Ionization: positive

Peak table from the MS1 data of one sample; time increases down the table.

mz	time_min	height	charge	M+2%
715.129	4.55	3.7e1	-	-
139.026	4.55	7.1e0	-	-
139.987	4.55	7.1e0	-	-
169.984	4.56	1.2e1	-	-
102.091	4.56	1.1e1	-	-
147.044	4.57	1.5e1	-	-
496.206	4.57	2.2e1	-	-
110.019	4.57	1.8e1	-	-
787.217	4.59	5.2e1	-	-
102.016	4.59	1.3e1	-	-
579.161	4.59	1.3e1	-	-
145.930	4.59	6.1e0	-	-
115.966	4.62	1.4e1	-	-
114.972	4.62	1.3e1	-	-
363.146	4.62	1.2e1	-	-
481.226	4.63	1.5e1	-	-
285.174	4.63	1.4e1	-	-
117.935	4.63	9.1e0	-	-
184.984	4.63	6.1e0	-	-
611.169	4.64	1.6e1	-	-
137.055	4.65	1.5e1	-	-
111.980	4.65	1.5e1	-	-
468.236	4.66	3.9e1	-	-
521.194	4.66	3.0e1	-	-
670.180	4.66	2.8e1	-	-
115.964	4.66	1.7e1	-	-
565.156	4.66	1.2e1	-	-
789.166	4.66	7.1e0	-	-
543.186	4.67	3.2e1	-	-
342.137	4.67	2.5e1	-	-
112.958	4.67	1.4e1	-	-
482.230	4.67	8.1e0	-	-
100.508	4.68	1.1e1	-	-
171.997	4.68	8.8e0	-	-
344.270	4.68	1.2e1	-	-
401.143	4.68	6.1e0	-	-
577.159	4.69	3.9e1	-	-
169.974	4.69	1.1e1	-	-
313.148	4.69	1.1e1	-	-
318.174	4.69	9.4e0	-	-
596.182	4.70	1.8e1	-	-
595.166	4.71	3.8e1	-	-
148.052	4.71	1.3e1	-	-
557.167	4.73	3.0e1	-	-
158.005	4.73	2.3e1	-	-
448.097	4.74	4.4e1	-	-
171.992	4.74	1.2e1	-	-
114.971	4.74	8.2e0	-	-
548.027	4.76	1.4e1	-	-
102.017	4.77	1.3e1	-	-
156.971	4.78	1.5e1	-	-
699.062	4.78	7.5e0	-	-
128.952	4.80	4.5e1	-	-
595.158	4.81	4.1e1	-	-
141.961	4.82	5.1e1	-	-
145.932	4.82	1.0e1	-	-
577.147	4.83	3.6e1	-	-
428.070	4.85	3.5e1	-	-
678.092	4.85	3.2e1	-	-
828.149	4.85	2.0e1	-	-
1625.343	4.86	2.9e1	-	-
209.160	4.86	2.0e1	-	-
796.134	4.86	1.8e1	-	-
147.045	4.87	4.5e1	-	-
1596.319	4.87	1.5e1	-	-
783.667	4.87	1.0e1	-	-
827.137	4.88	2.8e1	-	-
649.095	4.88	2.7e1	-	-
763.181	4.88	2.0e1	-	-
809.615	4.88	1.8e1	-	-
793.191	4.89	5.2e1	-	-
413.068	4.89	3.2e1	-	-
798.668	4.89	1.0e1	-	-
776.043	4.90	2.0e1	-	-
824.620	4.90	1.1e1	-	-
143.964	4.90	1.1e1	-	-
820.201	4.90	7.1e0	-	-
787.203	4.90	9.3e0	-	-
100.511	4.90	6.1e0	-	-
127.035	4.92	6.8e0	-	-
186.959	4.95	3.5e1	-	-
115.967	4.95	1.7e1	-	-
130.008	4.95	1.2e1	-	-
677.202	4.96	2.6e1	-	-
581.154	4.96	3.2e1	-	-
110.016	4.97	1.6e1	-	-
111.520	4.97	6.1e0	-	-
182.193	4.98	5.2e1	-	-
395.064	4.98	6.8e0	-	-
102.094	4.99	9.1e0	-	-
159.961	5.00	9.1e0	-	-
112.957	5.01	1.1e1	-	-
143.040	5.01	8.1e0	-	-
156.993	5.01	6.1e0	-	-
594.272	5.02	2.0e1	-	-
158.003	5.03	3.1e1	-	-
772.221	5.03	1.5e1	-	-
114.966	5.03	1.1e1	-	-
102.011	5.03	1.0e1	-	-
569.313	5.04	4.3e1	2	-
671.184	5.04	3.4e1	-	-
642.190	5.05	2.1e1	-	-
570.304	5.05	1.8e1	-	-
141.957	5.06	3.9e1	-	-
493.136	5.06	1.8e1	-	-
143.963	5.07	1.1e1	-	-
111.985	5.09	2.3e1	-	-
143.043	5.09	7.1e0	-	-
100.508	5.10	1.2e1	-	-
579.157	5.11	2.3e1	-	-
114.970	5.11	1.5e1	-	-
139.020	5.11	7.1e0	-	-
112.517	5.11	6.1e0	-	-
112.961	5.12	1.1e1	-	-
117.936	5.12	8.1e0	-	-
141.961	5.13	4.2e1	-	-
317.033	5.13	2.6e1	-	-
627.175	5.13	1.7e1	-	-
102.013	5.13	1.3e1	-	-
552.257	5.13	1.2e1	-	-
594.265	5.14	2.3e1	-	-
596.163	5.14	2.2e1	-	-
102.094	5.18	1.1e1	-	-
114.970	5.18	1.4e1	-	-
112.016	5.19	2.6e1	-	-
799.178	5.19	2.2e1	-	-
115.968	5.19	1.8e1	-	-
503.187	5.21	1.7e1	-	-
111.985	5.21	1.7e1	-	-
112.951	5.21	1.0e1	-	-
141.962	5.23	4.9e1	-	-
130.010	5.23	1.4e1	-	-
100.506	5.23	1.2e1	-	-
171.993	5.23	1.0e1	-	-
141.959	5.24	3.9e1	-	-
159.968	5.24	1.3e1	-	-
796.303	5.24	1.2e1	-	-
158.002	5.25	2.8e1	-	-
123.043	5.26	1.0e1	-	-
875.166	5.27	1.3e1	-	-
143.963	5.28	9.1e0	-	-
112.959	5.29	1.3e1	-	-
801.196	5.29	6.1e0	-	-
522.238	5.29	3.0e1	-	-
898.114	5.29	9.4e0	-	-
101.050	5.29	6.1e0	-	-
590.074	5.30	3.0e1	-	-
1970.478	5.30	7.1e0	-	-
525.121	5.31	3.9e1	-	-
633.077	5.31	3.1e1	-	-
592.054	5.32	5.6e1	-	-
494.381	5.32	1.8e1	-	-
509.123	5.32	1.6e1	-	-
831.194	5.32	7.6e0	-	-
829.178	5.34	5.2e1	-	-
102.091	5.34	1.1e1	-	-
846.210	5.34	3.5e1	-	-
110.018	5.34	2.2e1	-	-
520.232	5.34	8.7e0	-	-
133.103	5.35	4.5e1	-	-
191.144	5.36	4.0e1	-	-
186.955	5.36	3.7e1	-	-
424.122	5.36	1.9e1	-	-
143.039	5.36	1.1e1	-	-
195.136	5.37	3.1e1	-	-
130.006	5.37	1.3e1	-	-
835.250	5.40	2.1e1	-	-
139.985	5.40	1.1e1	-	-
145.927	5.42	1.4e1	-	-
102.016	5.42	1.2e1	-	-
171.989	5.42	1.2e1	-	-
771.216	5.44	7.1e0	-	-
149.026	5.45	1.3e1	-	-
491.116	5.47	1.3e1	-	-
102.011	5.48	1.6e1	-	-
111.520	5.48	7.1e0	-	-
171.995	5.49	1.3e1	-	-
744.213	5.51	2.0e1	-	-
833.233	5.51	3.5e1	-	-
745.203	5.52	4.9e1	-	-
112.957	5.52	1.5e1	-	-
772.197	5.53	2.7e1	-	-
159.968	5.53	1.4e1	-	-
332.073	5.53	1.0e1	-	-
757.182	5.53	6.1e0	-	-
754.250	5.54	5.6e1	-	-
691.222	5.54	3.9e1	-	-
331.088	5.54	3.1e1	-	-
755.241	5.54	2.1e1	-	-
130.007	5.54	1.7e1	-	-
759.196	5.55	3.8e1	-	-
671.184	5.55	1.9e1	-	-
130.005	5.55	1.2e1	-	-
111.523	5.55	7.4e0	-	-
714.193	5.56	2.9e1	1	-
117.944	5.56	8.7e0	-	-
177.058	5.56	7.1e0	-	-
514.139	5.56	1.4e1	-	-
182.982	5.56	1.2e1	-	-
114.972	5.56	9.3e0	-	-
